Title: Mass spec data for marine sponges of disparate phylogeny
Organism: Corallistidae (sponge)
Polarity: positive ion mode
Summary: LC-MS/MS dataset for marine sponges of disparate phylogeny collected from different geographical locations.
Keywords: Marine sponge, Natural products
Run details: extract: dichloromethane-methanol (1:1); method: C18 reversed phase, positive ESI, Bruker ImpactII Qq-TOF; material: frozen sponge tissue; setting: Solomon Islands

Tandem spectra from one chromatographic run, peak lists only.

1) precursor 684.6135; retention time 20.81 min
- large (> 20 %): 684.6140	474.4153	460.3993	446.3842
- small (≤ 20 %): 475.4181	461.4026	448.3887	447.3867	432.3693	162.1118	144.1008

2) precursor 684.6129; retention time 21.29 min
- large (> 20 %): 684.6132	460.3994
- small (≤ 20 %): 475.4185	474.4153	462.4047	461.4035	447.3882	446.3840	162.1120	144.1013

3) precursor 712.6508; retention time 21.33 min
- large (> 20 %): 712.6520	710.6295	474.4146	472.3990	460.3992	162.1118	144.1012
- small (≤ 20 %): 475.4175	473.4034	461.4026	236.1481	203.1387	201.1227	199.1074	163.1156	145.1052	130.0850

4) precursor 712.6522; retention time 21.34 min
- large (> 20 %): 712.6528	710.6302	474.4148	472.3997	460.3991	162.1118
- small (≤ 20 %): 607.5820	475.4183	473.4029	461.4035	426.3673	236.1486	203.1387	201.1225	199.1075	163.1150	145.1055	144.1012	130.0860	100.0754

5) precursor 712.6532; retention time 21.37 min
- large (> 20 %): 712.6537	710.6297	472.4000	460.3997	162.1119	144.1012
- small (≤ 20 %): 694.6476	607.5789	475.4191	474.4149	473.4045	462.4056	461.4031	446.3858	440.4093	426.3685	386.3634	339.3013	257.2578	236.1494	203.1387	201.1228	199.1077	163.1147	145.1059	130.0855	100.0754	95.0856

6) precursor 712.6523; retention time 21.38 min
- large (> 20 %): 712.6531	710.6296	472.3987	460.3992	162.1116	144.1010
- small (≤ 20 %): 694.6458	607.5795	606.5811	589.5682	475.4182	474.4143	473.4029	461.4039	446.3843	440.4088	426.3685	386.3622	368.3517	257.2585	236.1486	204.1407	203.1385	201.1228	199.1075	163.1151	145.1054	130.0858	117.0785	100.0755	98.0598	95.0847	83.0858

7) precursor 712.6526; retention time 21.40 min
- large (> 20 %): 712.6536	710.6298	162.1118	144.1011
- small (≤ 20 %): 695.6470	694.6447	607.5788	589.5662	486.4141	476.4210	475.4180	474.4149	473.4030	472.3994	461.4024	460.3991	446.3858	440.4089	427.3730	426.3706	386.3626	368.3511	257.2582	236.1482	204.1418	203.1384	201.1224	199.1076	163.1152	145.1055	130.0854	117.0785	109.1008	100.0753	97.1012	95.0848

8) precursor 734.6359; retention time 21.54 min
- large (> 20 %): 734.6383	647.5697	502.4103	488.3946	486.3801	474.3792	236.1488
- small (≤ 20 %): 648.5751	500.3918	484.4001	468.3707	456.3675	162.1125	144.1013	140.1033

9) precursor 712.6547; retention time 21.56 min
- large (> 20 %): 712.6558	162.1117	144.1012
- small (≤ 20 %): 710.6310	695.6494	694.6456	650.6572	608.5828	607.5779	589.5673	475.4183	474.4155	473.4304	472.3989	461.4022	460.3994	440.4092	426.3687	386.3625	368.3521	339.3002	265.2633	257.2578	204.1417	203.1384	201.1226	199.1070	163.1152	145.1051	130.0858	117.0777	102.0547	100.0754	98.0598	95.0856	83.0487

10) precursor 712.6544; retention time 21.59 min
- large (> 20 %): 712.6559	162.1117	144.1013
- small (≤ 20 %): 710.6293	695.6507	694.6459	650.6566	608.5811	607.5788	589.5667	474.4155	473.4303	472.4000	461.4035	460.3999	440.4096	426.3689	386.3632	368.3515	339.3001	323.3055	257.2581	204.1417	203.1384	201.1227	199.1071	163.1150	145.1049	144.0650	130.0857	117.0777	102.0546	100.0752	98.0597	95.0852

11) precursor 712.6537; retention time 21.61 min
- large (> 20 %): 712.6552	162.1116	144.1010
- small (≤ 20 %): 710.6294	695.6484	694.6450	650.6555	608.5808	607.5770	589.5662	474.4162	473.4297	472.4007	461.4031	460.3989	440.4092	426.3686	386.3623	339.2997	265.2632	257.2575	203.1382	201.1224	199.1069	163.1149	157.1328	145.1049	130.0853	117.0775	100.0752	98.0595	97.1007	95.0850	83.0487

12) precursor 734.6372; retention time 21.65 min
- large (> 20 %): 734.6380	648.5737	647.5698	502.4105	236.1488
- small (≤ 20 %): 732.5223	731.5198	649.5767	488.3958	486.3805	474.3788	456.3674	195.0020	184.0732	162.1121	144.1009	140.1039	122.0562

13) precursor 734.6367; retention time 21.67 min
- large (> 20 %): 734.6378	648.5739	647.5701	502.4098
- small (≤ 20 %): 732.5236	731.5183	649.5759	488.3943	486.3794	474.3800	456.3680	236.1484	195.0021	184.0728	162.1118	157.1327	140.1037	122.0566	81.0304

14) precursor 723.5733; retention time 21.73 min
- large (> 20 %): 723.5749	721.6144	720.6099	502.4093	488.3950	486.4145	474.4136	474.3788	472.4002	236.1488	162.1115	144.1014
- small (≤ 20 %): 633.5441	620.5953	487.4177	475.4212	473.4030	470.3849	184.0728

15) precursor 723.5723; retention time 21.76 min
- large (> 20 %): 723.5756	488.3946	486.4134	474.4140	474.3797	472.3985	236.1480	162.1118	144.1015
- small (≤ 20 %): 620.5977	502.4107	487.4192	473.4020	470.3826	459.4161	456.3679	313.2743	184.0725

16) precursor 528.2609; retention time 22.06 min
- large (> 20 %): 528.2618	475.2270	474.2229	473.2195	456.1930	287.1553	142.0493
- small (≤ 20 %): 476.2306	458.2003	457.1961	440.1966	438.1821	412.2024	410.1877	370.1560	289.1570	288.1589	253.1946	251.1787	247.1242	245.1080	209.1317	194.0809	171.1164	154.0492	145.1006	143.0527	131.0853	126.0180	125.0228	119.0849	112.0387	105.0694	100.0391	97.0275	91.0541

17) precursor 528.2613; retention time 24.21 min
- large (> 20 %): 528.2619	475.2282	474.2233	473.2193	456.1926	287.1555	142.0493
- small (≤ 20 %): 476.2333	458.2032	457.1949	440.1993	412.2022	410.1873	370.1569	290.1743	289.1567	288.1585	285.1400	253.1940	252.1813	251.1792	247.1243	245.1085	194.0807	171.1161	157.1002	154.0488	147.1166	143.0846	126.0177	125.0228	117.0685	112.0387	100.0391	97.0279	91.0533

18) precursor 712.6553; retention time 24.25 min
- large (> 20 %): 712.6569	162.1119	144.1012
- small (≤ 20 %): 537.5245	203.1389	201.1231	163.1153	130.0859

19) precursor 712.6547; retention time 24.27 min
- large (> 20 %): 712.6568	162.1119	144.1012
- small (≤ 20 %): 537.5234	203.1384	201.1223	199.1076	163.1156	130.0861

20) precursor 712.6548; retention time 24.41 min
- large (> 20 %): 712.6554	162.1116	144.1011
- small (≤ 20 %): 710.6303	694.6454	607.5767	589.5666	537.5248	473.4298	440.4095	426.3687	386.3618	339.3003	311.3065	299.2585	257.2582	203.1386	201.1221	199.1075	163.1156	145.1049	130.0854	102.0543	100.0755	95.0855	83.0494

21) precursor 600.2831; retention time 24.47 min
- large (> 20 %): 128.0701
- small (≤ 20 %): 600.2833	475.2269	474.2226	473.2188	287.1557	142.0490	129.0735

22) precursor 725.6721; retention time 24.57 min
- large (> 20 %): 725.6735	162.1114
- small (≤ 20 %): 723.6589	723.5719	621.5999	620.5964	564.5705	502.4106	489.3974	488.3941	487.4171	486.4137	475.4167	474.4128	474.3798	473.4288	472.3987	459.4150	456.3660	372.3460	313.2723	236.1489	184.0728	144.1013

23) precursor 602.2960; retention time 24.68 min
- large (> 20 %): 128.0699
- small (≤ 20 %): 602.2966	600.2826	475.2304	474.2216	473.2203	287.1548	129.0728

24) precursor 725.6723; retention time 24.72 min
- large (> 20 %): 725.6721	486.4138	474.4135	162.1116
- small (≤ 20 %): 723.6594	723.5732	722.6287	681.6860	621.5995	620.5963	564.5713	503.4136	502.4090	489.3986	488.3939	487.4173	475.4182	475.3804	474.3784	473.4284	473.4041	472.3983	470.3822	460.3624	459.4148	456.3685	386.3620	372.3466	313.2730	236.1483	214.1301	184.0732	163.1144	146.9808	144.1010	130.0857

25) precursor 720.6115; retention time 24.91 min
- large (> 20 %): 720.6113	633.5430	486.4147	474.4139	184.0726	162.1115	144.1009
- small (≤ 20 %): 718.5372	646.5758	634.5440	620.5981	488.4264	488.3961	487.4187	475.4169	474.3799	472.3993	460.3969	459.4143	313.2741	236.1485

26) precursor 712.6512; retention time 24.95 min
- large (> 20 %): 712.6509	474.4147	162.1118
- small (≤ 20 %): 710.6292	695.6492	694.6447	607.5773	589.5667	488.4311	476.4222	475.4184	473.4297	473.4053	472.3995	462.4056	461.4026	460.3992	447.3867	446.3835	440.4093	426.3690	386.3626	339.3000	257.2579	203.1382	201.1226	199.1074	163.1154	145.1054	144.1013	130.0858	117.0780	109.1009	100.0755	98.0596	95.0853

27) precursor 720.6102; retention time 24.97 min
- large (> 20 %): 720.6094	633.5428	487.4179	486.4140	474.4150	184.0726	162.1120	144.1009
- small (≤ 20 %): 718.5383	646.5743	634.5466	620.5989	488.4282	488.3952	475.4184	472.4012	460.3992	459.4119	313.2731	236.1486

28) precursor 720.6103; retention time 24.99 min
- large (> 20 %): 720.6108	633.5424	486.4151	474.4142	184.0729	162.1118	144.1015
- small (≤ 20 %): 718.5369	646.5739	634.5451	620.5967	562.4910	502.4093	488.4286	488.3959	487.4164	475.4173	474.3801	472.3996	460.3990	313.2739	236.1486

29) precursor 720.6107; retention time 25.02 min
- large (> 20 %): 720.6113	646.5748	633.5442	488.4300	486.4149	474.4144	472.3990	313.2730	184.0729	162.1116	144.1013
- small (≤ 20 %): 718.5386	634.5463	620.5971	562.4911	488.3932	487.4171	475.4180	474.3790	460.3973	459.4153	236.1490
